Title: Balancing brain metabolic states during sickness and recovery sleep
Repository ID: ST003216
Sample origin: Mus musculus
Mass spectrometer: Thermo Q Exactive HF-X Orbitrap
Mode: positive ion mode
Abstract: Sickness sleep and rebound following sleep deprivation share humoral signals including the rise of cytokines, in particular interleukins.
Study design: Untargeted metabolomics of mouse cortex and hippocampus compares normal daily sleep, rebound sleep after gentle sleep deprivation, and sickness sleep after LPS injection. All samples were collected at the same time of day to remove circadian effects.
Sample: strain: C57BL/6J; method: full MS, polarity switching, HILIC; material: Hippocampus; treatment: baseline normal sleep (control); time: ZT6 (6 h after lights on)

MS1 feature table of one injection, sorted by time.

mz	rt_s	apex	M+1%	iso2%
112.087	495	7.9e5	-	-
122.084	495	5.2e5	-	-
90.055	495	4.3e5	-	-
85.028	495	3.3e5	-	-
146.045	495	2.7e5	-	-
174.040	496	1.7e6	6	-
211.064	496	2.6e5	-	-
384.149	496	2.5e5	-	-
122.081	497	5.6e6	-	-
132.102	497	3.9e6	6	-
263.073	497	2.8e6	9	-
74.060	497	2.4e6	-	-
134.081	497	1.7e6	5	-
194.066	497	8.8e5	-	-
169.049	497	6.0e5	-	-
198.953	497	5.7e5	-	-
120.076	497	3.5e5	-	-
279.047	497	3.0e5	-	-
376.017	497	2.9e5	-	-
365.105	497	2.6e5	-	-
217.998	497	2.5e5	-	-
124.087	498	4.1e6	6	-
176.971	498	3.0e6	-	-
126.022	498	2.3e6	-	-
107.065	498	1.7e6	-	-
290.134	498	1.3e6	-	-
187.060	498	8.9e5	-	-
298.039	498	8.4e5	-	-
223.081	498	7.1e5	-	-
263.002	498	3.7e5	-	-
302.994	498	3.5e5	-	-
212.077	498	3.4e5	-	-
212.112	498	3.3e5	-	-
233.150	498	2.9e5	-	-
97.028	499	7.2e5	-	-
199.021	499	6.7e5	-	-
168.077	499	5.6e5	-	-
205.071	499	2.8e5	-	-
97.065	499	2.6e5	-	-
276.998	499	2.5e5	-	-
